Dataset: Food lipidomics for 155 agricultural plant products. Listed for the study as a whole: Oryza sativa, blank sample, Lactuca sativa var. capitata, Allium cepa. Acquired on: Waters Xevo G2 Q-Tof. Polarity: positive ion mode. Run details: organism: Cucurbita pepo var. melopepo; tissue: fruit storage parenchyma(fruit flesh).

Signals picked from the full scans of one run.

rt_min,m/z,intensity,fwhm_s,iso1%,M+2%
9.43,193.154,6.3e2,3,-,-
9.43,853.798,1.4e3,2,-,-
9.43,823.750,1.3e3,7,-,-
9.43,797.753,9.4e2,4,-,-
9.43,193.140,8.4e2,4,-,-
9.43,151.099,7.3e2,4,-,-
9.43,485.430,7.1e2,3,-,-
9.43,139.048,7.1e2,7,-,-
9.43,821.751,6.1e2,5,-,-
9.43,854.820,4.7e2,4,-,-
9.44,689.483,8.9e2,3,-,-
9.44,1150.968,6.4e2,4,-,-
9.44,766.677,6.4e2,9,-,-
9.44,869.738,5.2e2,4,-,-
9.44,793.717,8.1e2,2,-,-
9.44,712.477,8.0e2,3,-,-
9.44,734.601,5.6e2,7,-,-
9.45,114.091,8.6e2,52,-,-
9.45,806.725,7.0e2,4,-,-
9.45,163.136,6.0e2,2,-,-
9.45,130.048,5.9e2,2,-,-
9.46,822.758,1.8e3,12,-,-
9.46,891.816,1.4e3,14,-,-
9.46,519.286,1.3e3,5,-,-
9.46,797.744,1.0e3,4,-,-
9.46,873.754,4.8e2,4,-,-
9.46,872.769,4.7e2,2,-,-
9.46,190.958,1.8e3,36,-,-
9.46,877.794,1.2e3,4,-,-
9.46,707.660,9.5e2,3,-,-
9.46,413.267,8.8e2,2,-,-
9.46,444.404,8.7e2,14,-,-
9.46,862.773,7.4e2,10,-,-
9.46,944.844,7.0e2,1,-,-
9.47,680.632,1.7e3,7,45,-
9.47,810.725,1.2e3,3,-,-
9.47,267.147,1.0e3,8,-,-
9.47,695.442,1.0e3,2,-,-
9.47,969.868,8.9e2,2,-,-
9.47,792.696,6.7e2,4,-,-
9.48,808.728,1.4e3,3,-,-
9.48,825.776,9.4e2,3,-,-
9.48,450.332,5.3e2,3,-,-
9.48,675.611,1.8e3,4,-,-
9.48,676.601,1.2e3,4,-,-
9.48,823.766,9.0e2,4,-,-
9.48,934.784,5.5e2,3,-,-
9.48,950.765,4.8e2,6,-,-
9.49,395.366,9.6e2,4,-,-
9.49,769.712,5.1e2,3,-,-
9.49,697.578,4.8e2,6,-,-
9.49,908.772,4.8e2,3,-,-
9.50,279.157,1.2e3,6,-,-
9.50,338.342,1.1e3,5,-,-
9.50,518.305,5.4e2,7,-,-
9.51,733.654,1.0e3,6,-,-
9.51,900.807,1.0e3,4,-,-
9.51,689.490,9.3e2,7,-,-
9.51,795.747,7.9e2,4,-,-
9.51,199.170,7.3e2,3,-,-
9.51,898.784,6.2e2,6,-,-
9.51,119.092,5.3e2,11,-,-
9.52,675.602,1.8e3,6,-,-
9.52,836.769,1.7e3,31,-,-
9.52,851.778,1.3e3,6,-,-
9.52,796.743,1.3e3,6,-,-
9.52,809.739,1.0e3,3,-,-
9.52,151.097,8.2e2,6,-,-
9.52,716.527,7.0e2,4,-,-
9.52,892.822,6.3e2,5,-,-
9.52,738.711,6.1e2,5,-,-
9.52,875.782,5.5e2,11,-,-
9.52,117.093,4.8e2,4,-,-
9.53,851.786,1.0e3,18,-,-
9.53,868.733,7.4e2,3,-,-
9.53,713.551,6.7e2,10,-,-
9.53,179.071,5.5e2,7,-,-
9.53,766.698,5.2e2,4,-,-
9.54,171.149,1.0e3,7,-,-
9.54,823.752,9.9e2,12,-,-
9.54,692.525,7.7e2,6,-,-
9.54,893.840,6.2e2,5,-,-
9.54,714.507,6.0e2,6,-,-
9.54,693.448,5.0e2,3,-,-
9.54,102.091,4.8e2,21,-,-
9.54,838.785,1.6e3,8,-,-
9.54,716.513,1.0e3,4,-,-
9.54,880.819,7.8e2,5,-,-
9.54,854.824,7.3e2,3,-,-
9.54,811.763,7.2e2,6,-,-
9.54,695.457,6.9e2,4,-,-
9.55,427.376,1.9e3,7,-,-
9.55,878.851,1.0e3,5,-,-
9.55,799.683,8.1e2,1,-,-
9.55,139.052,6.6e2,7,-,-
9.55,972.785,5.8e2,3,-,-
9.55,971.827,5.7e2,2,-,-
9.56,822.755,1.8e3,7,-,-
9.56,848.730,6.4e2,5,-,-
9.56,834.762,5.9e2,3,-,-
